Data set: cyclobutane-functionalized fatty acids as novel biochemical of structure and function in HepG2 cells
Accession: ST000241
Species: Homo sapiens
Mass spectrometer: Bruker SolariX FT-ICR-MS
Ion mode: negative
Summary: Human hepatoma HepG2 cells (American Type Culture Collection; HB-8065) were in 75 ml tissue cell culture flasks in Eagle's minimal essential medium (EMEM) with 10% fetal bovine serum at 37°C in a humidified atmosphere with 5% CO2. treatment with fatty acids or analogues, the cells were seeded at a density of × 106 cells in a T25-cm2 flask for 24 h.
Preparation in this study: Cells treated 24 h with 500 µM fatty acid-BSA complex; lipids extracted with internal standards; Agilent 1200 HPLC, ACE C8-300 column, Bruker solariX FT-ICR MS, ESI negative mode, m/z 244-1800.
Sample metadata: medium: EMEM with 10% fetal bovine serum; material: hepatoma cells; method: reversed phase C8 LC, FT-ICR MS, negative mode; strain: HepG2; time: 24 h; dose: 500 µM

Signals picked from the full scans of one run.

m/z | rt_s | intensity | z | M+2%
459.196 | 2474 | 1.2e5 | - | -
650.225 | 2474 | 6.7e4 | - | -
747.547 | 2475 | 1.1e5 | - | -
858.654 | 2475 | 1.0e5 | - | -
981.098 | 2475 | 9.3e4 | - | -
804.557 | 2477 | 1.3e5 | - | -
793.524 | 2479 | 1.4e5 | - | -
804.542 | 2482 | 1.0e5 | - | -
742.521 | 2482 | 7.1e4 | - | -
1024.760 | 2485 | 1.7e5 | 1 | -
776.544 | 2486 | 7.4e4 | - | -
858.654 | 2488 | 9.6e4 | - | -
804.544 | 2491 | 8.9e4 | - | -
742.521 | 2493 | 9.9e4 | - | -
1373.877 | 2494 | 1.4e5 | - | -
804.558 | 2497 | 9.2e4 | - | -
870.523 | 2504 | 1.1e5 | - | -
819.528 | 2504 | 9.2e4 | - | -
857.651 | 2505 | 1.6e5 | - | -
804.558 | 2506 | 1.3e5 | - | -
766.521 | 2506 | 1.2e5 | - | -
742.521 | 2506 | 9.5e4 | - | -
778.530 | 2508 | 1.3e5 | - | -
747.549 | 2511 | 1.3e5 | - | -
1373.875 | 2512 | 1.2e5 | - | -
844.508 | 2515 | 1.2e5 | - | -
830.559 | 2519 | 1.4e5 | - | -
1425.905 | 2522 | 1.3e5 | - | -
778.531 | 2523 | 1.4e5 | - | -
858.654 | 2525 | 1.1e5 | - | -
223.036 | 2530 | 5.7e4 | - | -
751.514 | 2532 | 1.5e5 | - | -
830.558 | 2532 | 9.8e4 | - | -
669.056 | 2534 | 7.3e4 | - | -
833.587 | 2536 | 8.9e4 | - | -
742.521 | 2536 | 8.2e4 | - | -
804.544 | 2537 | 1.1e5 | - | -
669.086 | 2537 | 9.1e4 | - | -
844.509 | 2539 | 1.3e5 | - | -
870.522 | 2540 | 1.0e5 | - | -
